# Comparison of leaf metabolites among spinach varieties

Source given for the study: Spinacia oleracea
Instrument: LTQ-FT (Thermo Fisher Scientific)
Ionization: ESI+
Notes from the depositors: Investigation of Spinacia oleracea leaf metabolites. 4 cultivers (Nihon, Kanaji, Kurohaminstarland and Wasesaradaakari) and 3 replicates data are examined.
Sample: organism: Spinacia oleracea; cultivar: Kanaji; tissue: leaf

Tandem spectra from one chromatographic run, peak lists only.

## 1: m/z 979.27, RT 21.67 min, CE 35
[320.91, 3]
[607.33, 5]
[610.11, 21]
[677.91, 9]
[691.52, 24]
[817.13, 8]
[893.38, 5]
[926.70, 3]
[938.51, 11]
[954.63, 100]
[956.87, 55]
[961.84, 17]
[962.54, 36]
[966.30, 33]

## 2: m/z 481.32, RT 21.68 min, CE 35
[303.29, 21]
[371.22, 90]
[427.33, 13]
[445.20, 100]
[463.24, 30]

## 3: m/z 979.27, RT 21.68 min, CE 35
[326.65, 5]
[339.16, 41]
[429.18, 62]
[456.47, 41]
[479.24, 28]
[641.17, 36]
[719.53, 21]
[740.28, 48]
[817.14, 14]
[910.74, 18]
[917.76, 100]
[943.94, 57]
[947.17, 41]

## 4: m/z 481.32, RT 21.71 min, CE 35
[303.28, 18]
[371.27, 91]
[427.26, 16]
[445.13, 100]
[463.22, 30]

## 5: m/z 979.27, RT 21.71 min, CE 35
[293.37, 15]
[389.06, 26]
[537.29, 10]
[555.45, 8]
[616.24, 28]
[641.39, 9]
[665.00, 14]
[780.18, 20]
[846.72, 16]
[894.31, 69]
[902.88, 21]
[913.70, 100]
[917.98, 55]
[939.42, 85]

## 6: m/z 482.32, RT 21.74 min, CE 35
[303.14, 4]
[304.14, 16]
[371.41, 10]
[372.26, 73]
[392.97, 3]
[428.30, 12]
[438.17, 9]
[446.21, 100]
[455.44, 7]
[464.28, 38]
[472.62, 7]

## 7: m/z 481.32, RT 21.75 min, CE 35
[303.33, 18]
[371.20, 94]
[427.24, 19]
[445.14, 100]
[463.26, 26]

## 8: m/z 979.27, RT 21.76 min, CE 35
[389.29, 35]
[708.92, 33]
[715.63, 8]
[817.54, 9]
[827.21, 16]
[838.64, 18]
[840.53, 6]
[856.65, 3]
[934.43, 23]
[937.93, 59]
[955.21, 85]
[964.00, 7]
[966.16, 100]
[967.39, 7]

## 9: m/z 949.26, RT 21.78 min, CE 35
[611.28, 100]
[631.25, 79]
[712.11, 33]
[769.16, 27]
[797.71, 55]
[813.11, 25]
[833.52, 25]

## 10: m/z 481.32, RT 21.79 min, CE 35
[303.21, 19]
[371.18, 91]
[427.17, 17]
[444.61, 13]
[445.24, 100]
[463.15, 35]

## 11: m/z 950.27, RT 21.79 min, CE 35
[361.14, 5]
[429.62, 4]
[479.03, 7]
[480.22, 13]
[502.14, 4]
[532.27, 6]
[590.40, 9]
[630.31, 7]
[653.39, 6]
[738.53, 4]
[748.03, 6]
[818.22, 5]
[858.39, 25]
[874.56, 12]
[900.41, 19]
[903.16, 100]
[920.90, 5]

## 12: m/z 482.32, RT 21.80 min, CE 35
[170.02, 3]
[283.15, 3]
[293.16, 3]
[303.16, 14]
[304.29, 17]
[361.28, 4]
[372.08, 100]
[427.67, 6]
[428.31, 16]
[446.22, 93]
[454.15, 6]
[457.08, 6]
[463.63, 5]
[464.34, 34]
[473.31, 4]

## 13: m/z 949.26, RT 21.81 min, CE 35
[324.13, 100]
[837.85, 60]
[874.54, 100]
[917.69, 71]
[931.67, 64]

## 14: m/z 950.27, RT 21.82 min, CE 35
[308.83, 31]
[339.08, 6]
[676.94, 17]
[774.22, 18]
[781.80, 60]
[788.01, 14]
[799.78, 19]
[811.73, 69]
[817.20, 15]
[847.45, 8]
[891.00, 35]
[914.90, 21]
[918.24, 79]
[925.39, 100]
[930.74, 84]
[932.10, 13]

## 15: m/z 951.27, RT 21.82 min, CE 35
[292.42, 88]
[293.28, 100]
[456.09, 36]
[457.02, 48]
[789.22, 49]
[789.86, 37]
[811.09, 44]
[907.44, 42]
[919.90, 27]
[925.51, 96]
[933.32, 95]
[935.72, 47]

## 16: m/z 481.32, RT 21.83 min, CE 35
[303.19, 16]
[371.21, 86]
[427.22, 16]
[444.64, 8]
[445.26, 100]
[463.18, 37]

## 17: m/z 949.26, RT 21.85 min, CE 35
[464.40, 46]
[558.00, 33]
[592.14, 33]
[679.50, 100]
[917.56, 62]
[932.72, 84]

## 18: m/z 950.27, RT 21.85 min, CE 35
[309.36, 14]
[330.99, 12]
[479.03, 31]
[618.35, 12]
[665.73, 26]
[723.56, 37]
[786.43, 16]
[818.24, 23]
[860.09, 12]
[905.38, 23]
[913.80, 19]
[918.49, 75]
[932.34, 100]
[933.26, 31]
[934.97, 96]
[937.31, 23]

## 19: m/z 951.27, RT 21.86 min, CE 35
[311.28, 48]
[426.20, 25]
[480.30, 37]
[480.97, 28]
[527.33, 11]
[613.27, 55]
[722.64, 42]
[736.34, 43]
[752.05, 43]
[770.92, 13]
[789.32, 11]
[870.08, 100]
[902.79, 97]
[907.27, 10]
[915.58, 19]
[919.19, 51]
[933.89, 92]

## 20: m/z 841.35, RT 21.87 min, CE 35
[401.14, 4]
[464.31, 11]
[490.09, 8]
[507.98, 6]
[522.14, 30]
[603.18, 5]
[611.30, 7]
[626.22, 29]
[629.21, 13]
[643.18, 51]
[647.16, 71]
[652.16, 34]
[661.11, 11]
[670.03, 8]
[678.53, 9]
[679.26, 99]
[684.08, 100]
[781.18, 3]
[791.17, 9]
[805.14, 16]
[809.27, 97]
[823.09, 8]

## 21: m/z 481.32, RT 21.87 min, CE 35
[303.35, 17]
[371.20, 97]
[427.34, 16]
[445.11, 100]
[463.23, 32]

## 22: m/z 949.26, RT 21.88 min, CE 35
[479.08, 100]
[505.16, 70]
[549.60, 21]
[592.68, 8]
[639.33, 15]
[645.21, 12]
[669.22, 16]
[761.31, 39]
[776.33, 51]
[814.43, 27]
[842.88, 72]
[847.70, 70]
[903.66, 73]
[924.38, 10]

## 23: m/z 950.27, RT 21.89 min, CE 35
[309.17, 26]
[389.19, 26]
[462.35, 16]
[592.58, 100]
[646.97, 57]
[721.99, 82]
[725.19, 30]
[788.15, 61]
[918.51, 53]
[921.79, 35]
[932.37, 13]
[934.50, 19]

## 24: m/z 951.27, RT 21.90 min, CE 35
[427.64, 65]
[447.42, 49]
[517.09, 10]
[569.05, 14]
[658.19, 100]
[675.17, 18]
[689.13, 9]
[729.29, 96]
[771.76, 35]
[774.52, 24]
[775.21, 29]
[788.95, 9]
[793.30, 20]
[804.10, 77]
[858.32, 23]
[859.33, 59]
[934.60, 43]

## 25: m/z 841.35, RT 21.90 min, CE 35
[401.16, 5]
[464.14, 11]
[490.08, 10]
[508.06, 4]
[522.21, 25]
[603.09, 5]
[611.19, 9]
[625.65, 3]
[626.32, 24]
[629.19, 11]
[643.17, 50]
[647.26, 64]
[652.16, 33]
[661.09, 8]
[670.06, 7]
[679.19, 95]
[684.15, 100]
[773.25, 4]
[791.13, 10]
[805.20, 12]
[809.23, 90]
[823.07, 7]

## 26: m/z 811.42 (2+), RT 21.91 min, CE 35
[666.15, 12]
[666.88, 5]
[680.34, 66]
[722.81, 14]
[723.46, 4]
[727.96, 8]
[736.42, 34]
[737.04, 100]
[788.48, 24]
[793.84, 12]
[995.43, 5]
[1065.44, 4]
[1066.48, 7]
[1164.62, 11]
[1165.53, 14]
[1166.62, 6]
[1221.58, 4]
[1222.56, 11]

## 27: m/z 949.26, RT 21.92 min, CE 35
[278.24, 58]
[585.46, 74]
[667.43, 78]
[685.62, 62]
[721.05, 32]
[769.49, 40]
[787.08, 60]
[834.23, 100]
[905.50, 23]
[930.61, 56]

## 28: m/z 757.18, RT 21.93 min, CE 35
[331.99, 15]
[347.12, 100]
[389.18, 6]
[491.05, 4]
[509.16, 3]
[738.99, 5]

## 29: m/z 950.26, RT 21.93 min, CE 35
[578.97, 55]
[591.52, 6]
[685.03, 13]
[783.84, 74]
[918.59, 31]
[929.58, 100]
[932.44, 16]

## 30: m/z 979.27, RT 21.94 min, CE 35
[315.53, 10]
[339.03, 21]
[390.27, 26]
[478.88, 35]
[546.89, 9]
[774.40, 61]
[799.31, 25]
[816.87, 56]
[859.89, 10]
[881.83, 31]
[920.54, 100]
[937.78, 63]
[942.11, 34]
[947.81, 60]
[949.41, 10]
[956.64, 29]
[961.80, 63]
[962.83, 97]
[967.53, 62]

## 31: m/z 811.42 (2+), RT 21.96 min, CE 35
[665.90, 8]
[666.64, 10]
[680.21, 56]
[680.97, 16]
[722.84, 12]
[723.49, 4]
[728.08, 8]
[736.79, 100]
[737.43, 30]
[788.36, 15]
[789.11, 5]
[793.44, 7]
[794.20, 9]
[801.84, 3]
[994.44, 4]
[995.44, 5]
[1065.59, 5]
[1066.57, 7]
[1164.43, 9]
[1165.55, 20]
[1166.54, 7]
[1222.48, 9]

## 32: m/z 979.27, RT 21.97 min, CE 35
[529.40, 13]
[555.17, 19]
[752.89, 11]
[774.54, 32]
[850.24, 14]
[871.03, 13]
[871.85, 15]
[909.61, 100]
[914.89, 18]

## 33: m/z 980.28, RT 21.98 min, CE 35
[390.01, 52]
[422.09, 10]
[479.99, 68]
[562.54, 40]
[628.81, 33]
[939.15, 87]
[948.49, 20]
[951.67, 100]
[963.18, 51]

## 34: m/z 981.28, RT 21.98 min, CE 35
[281.87, 33]
[340.35, 31]
[346.47, 22]
[389.12, 58]
[438.43, 35]
[561.27, 40]
[617.02, 15]
[623.15, 24]
[663.13, 28]
[800.63, 22]
[818.49, 36]
[819.63, 28]
[834.43, 36]
[869.30, 100]
[945.09, 11]
[949.25, 33]
[963.23, 48]

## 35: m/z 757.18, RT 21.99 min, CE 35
[332.06, 12]
[347.17, 100]
[389.11, 6]
[491.19, 4]

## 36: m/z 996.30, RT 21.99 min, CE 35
[592.40, 49]
[627.12, 33]
[672.34, 51]
[761.31, 70]
[816.88, 72]
[906.15, 31]
[966.20, 100]

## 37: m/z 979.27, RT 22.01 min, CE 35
[951.07, 98]
[966.15, 100]

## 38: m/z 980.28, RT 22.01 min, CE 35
[339.65, 27]
[347.22, 29]
[352.08, 13]
[462.10, 19]
[479.32, 29]
[699.47, 40]
[830.62, 11]
[911.80, 86]
[921.22, 22]
[941.22, 24]
[948.25, 52]
[956.51, 100]
[961.90, 42]
[965.01, 55]
[966.36, 55]

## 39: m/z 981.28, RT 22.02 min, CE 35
[322.33, 50]
[487.92, 22]
[627.32, 10]
[657.45, 25]
[671.94, 28]
[775.96, 32]
[807.66, 100]
[849.32, 31]
[850.29, 7]
[930.28, 13]
[931.31, 15]
[952.33, 44]
[963.31, 71]

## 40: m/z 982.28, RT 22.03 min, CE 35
[303.12, 15]
[646.57, 100]
[672.07, 27]
[752.96, 42]
[764.40, 83]
[828.76, 50]
[853.30, 59]
[949.95, 96]
[954.66, 19]
[961.97, 40]
[963.70, 19]

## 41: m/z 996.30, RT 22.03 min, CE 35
[402.52, 17]
[672.55, 70]
[754.28, 100]
[802.13, 27]
[826.78, 31]
[848.73, 25]
[978.05, 65]

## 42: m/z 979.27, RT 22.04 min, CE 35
[527.95, 24]
[929.43, 58]
[963.01, 100]

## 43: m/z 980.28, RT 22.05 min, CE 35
[339.29, 22]
[360.04, 50]
[390.01, 76]
[476.31, 27]
[479.16, 18]
[480.34, 100]
[522.34, 18]
[620.21, 35]
[642.16, 16]
[665.16, 14]
[666.18, 14]
[673.64, 24]
[774.28, 26]
[818.06, 24]
[835.10, 12]
[936.51, 68]
[940.59, 26]
[941.20, 30]
[951.99, 24]
[962.31, 64]
[964.11, 68]

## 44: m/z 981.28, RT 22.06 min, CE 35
[390.28, 49]
[430.41, 18]
[480.20, 45]
[481.06, 42]
[554.19, 82]
[563.49, 52]
[586.30, 51]
[740.93, 17]
[764.25, 37]
[783.03, 23]
[811.01, 19]
[841.90, 85]
[856.57, 68]
[877.79, 52]
[883.41, 19]
[900.23, 68]
[915.27, 100]
[923.45, 32]
[945.10, 36]
[949.52, 26]
[953.77, 67]
[964.68, 26]

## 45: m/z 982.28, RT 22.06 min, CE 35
[481.25, 29]
[491.97, 45]
[495.17, 8]
[671.62, 8]
[806.01, 46]
[852.27, 28]
[861.70, 31]
[867.99, 75]
[889.26, 13]
[906.51, 20]
[925.45, 96]
[932.48, 49]
[945.75, 15]
[950.65, 17]
[958.97, 100]

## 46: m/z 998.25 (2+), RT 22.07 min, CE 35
[339.09, 3]
[508.99, 5]
[575.17, 3]
[586.13, 10]
[643.15, 5]
[652.21, 17]
[750.01, 3]
[759.11, 21]
[816.04, 4]
[825.14, 100]
[1017.13, 19]
[1362.87, 23]

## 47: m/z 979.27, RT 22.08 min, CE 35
[720.33, 30]
[804.54, 75]
[863.11, 27]
[963.64, 100]

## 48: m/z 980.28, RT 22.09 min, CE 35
[340.19, 15]
[346.96, 18]
[389.16, 25]
[390.32, 7]
[480.13, 16]
[553.26, 66]
[621.19, 9]
[673.27, 26]
[690.54, 4]
[758.52, 20]
[816.34, 32]
[890.21, 6]
[936.16, 14]
[943.01, 35]
[958.51, 100]

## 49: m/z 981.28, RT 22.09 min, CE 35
[301.39, 12]
[389.20, 44]
[556.27, 5]
[565.08, 6]
[568.04, 6]
[585.48, 25]
[641.03, 7]
[674.09, 26]
[674.83, 13]
[687.15, 18]
[689.65, 7]
[718.90, 17]
[723.50, 18]
[738.49, 57]
[802.63, 14]
[810.94, 75]
[892.19, 12]
[937.43, 13]
[945.20, 100]
[949.38, 32]
[963.22, 35]

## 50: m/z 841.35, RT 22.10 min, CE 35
[401.21, 5]
[464.22, 9]
[490.22, 7]
[522.17, 8]
[603.24, 6]
[611.18, 3]
[626.26, 25]
[629.14, 10]
[643.15, 5]
[647.14, 60]
[652.15, 35]
[670.23, 8]
[679.20, 33]
[684.14, 36]
[791.30, 11]
[809.16, 100]

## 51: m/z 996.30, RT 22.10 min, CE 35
[518.31, 15]
[612.16, 49]
[735.54, 17]
[784.54, 40]
[826.67, 100]
[870.54, 28]
[889.89, 64]
[914.79, 71]
[920.64, 82]
[978.03, 73]

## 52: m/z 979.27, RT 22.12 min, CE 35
[453.90, 5]
[489.41, 5]
[754.47, 13]
[764.55, 8]
[806.13, 14]
[829.26, 28]
[894.67, 28]
[899.19, 17]
[932.57, 31]
[947.32, 31]
[950.07, 6]
[951.13, 32]
[959.68, 100]
[961.44, 21]
[962.21, 77]
[967.58, 77]

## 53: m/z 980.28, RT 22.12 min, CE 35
[357.11, 18]
[385.50, 11]
[501.31, 21]
[580.24, 29]
[673.16, 17]
[714.32, 9]
[765.37, 23]
[769.37, 9]
[806.07, 23]
[818.30, 27]
[825.81, 100]
[828.52, 59]
[833.50, 26]
[926.20, 96]
[930.23, 22]
[959.17, 80]

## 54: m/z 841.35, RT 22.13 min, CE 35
[401.06, 3]
[464.16, 7]
[490.22, 5]
[522.01, 9]
[603.14, 6]
[626.20, 25]
[629.17, 8]
[643.18, 5]
[647.22, 53]
[652.18, 34]
[669.98, 9]
[679.13, 31]
[684.21, 31]
[791.21, 11]
[809.19, 100]

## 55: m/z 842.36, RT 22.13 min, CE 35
[465.21, 5]
[491.19, 4]
[523.13, 4]
[604.15, 7]
[626.33, 7]
[627.32, 19]
[630.21, 7]
[644.26, 4]
[647.27, 15]
[648.17, 50]
[652.36, 11]
[653.28, 31]
[671.09, 7]
[679.36, 10]
[680.30, 27]
[684.31, 9]
[685.22, 31]
[774.13, 4]
[792.18, 14]
[806.18, 4]
[809.61, 11]
[810.23, 100]

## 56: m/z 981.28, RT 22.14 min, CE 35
[416.21, 7]
[501.30, 53]
[607.36, 37]
[668.51, 8]
[674.20, 13]
[678.24, 26]
[735.07, 6]
[748.00, 21]
[760.91, 20]
[766.62, 10]
[777.56, 13]
[784.44, 75]
[787.34, 18]
[802.33, 75]
[819.72, 51]
[820.53, 21]
[829.37, 100]
[915.86, 57]
[931.20, 19]
[963.82, 15]
[965.60, 95]

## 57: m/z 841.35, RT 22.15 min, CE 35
[401.15, 4]
[464.23, 7]
[490.20, 6]
[522.13, 7]
[603.10, 6]
[611.23, 3]
[626.25, 22]
[629.11, 8]
[643.15, 5]
[647.20, 50]
[652.19, 34]
[669.98, 8]
[679.13, 29]
[684.09, 33]
[791.12, 11]
[809.17, 100]

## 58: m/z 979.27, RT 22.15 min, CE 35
[412.98, 25]
[426.81, 18]
[545.46, 7]
[562.13, 20]
[711.48, 10]
[755.19, 9]
[800.32, 15]
[810.22, 59]
[811.88, 3]
[857.38, 14]
[858.04, 54]
[919.76, 18]
[935.36, 20]
[938.09, 19]
[958.43, 31]
[961.23, 16]
[965.79, 100]

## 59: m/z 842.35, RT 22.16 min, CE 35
[464.12, 3]
[465.20, 5]
[491.19, 5]
[523.21, 5]
[604.27, 4]
[611.96, 3]
[626.39, 7]
[627.39, 14]
[630.22, 7]
[644.11, 4]
[647.20, 14]
[648.18, 46]
[652.14, 7]
[653.13, 28]
[671.08, 6]
[679.31, 8]
[680.23, 27]
[684.23, 7]
[685.11, 26]
[792.15, 14]
[809.55, 6]
[810.19, 100]

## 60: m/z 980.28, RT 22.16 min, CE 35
[378.58, 22]
[402.25, 31]
[501.12, 8]
[583.76, 18]
[698.32, 21]
[786.33, 41]
[801.85, 27]
[804.30, 39]
[817.78, 24]
[836.05, 52]
[900.41, 11]
[938.99, 36]
[941.87, 62]
[960.02, 100]

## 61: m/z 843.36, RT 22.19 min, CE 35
[524.20, 3]
[627.23, 6]
[628.22, 13]
[631.29, 4]
[645.13, 4]
[647.12, 5]
[648.24, 13]
[649.25, 32]
[652.12, 3]
[653.11, 9]
[654.26, 25]
[671.95, 5]
[679.14, 4]
[680.36, 10]
[681.17, 17]
[684.21, 3]
[685.32, 10]
[686.17, 23]
[793.14, 10]
[807.14, 3]
[811.12, 100]

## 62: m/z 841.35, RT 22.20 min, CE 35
[401.17, 4]
[464.18, 7]
[490.17, 7]
[522.08, 7]
[603.13, 5]
[626.22, 23]
[629.24, 8]
[643.16, 5]
[647.14, 56]
[652.23, 31]
[670.22, 6]
[679.22, 29]
[684.07, 33]
[791.23, 10]
[805.02, 3]
[809.26, 100]

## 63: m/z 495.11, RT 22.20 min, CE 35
[333.09, 100]
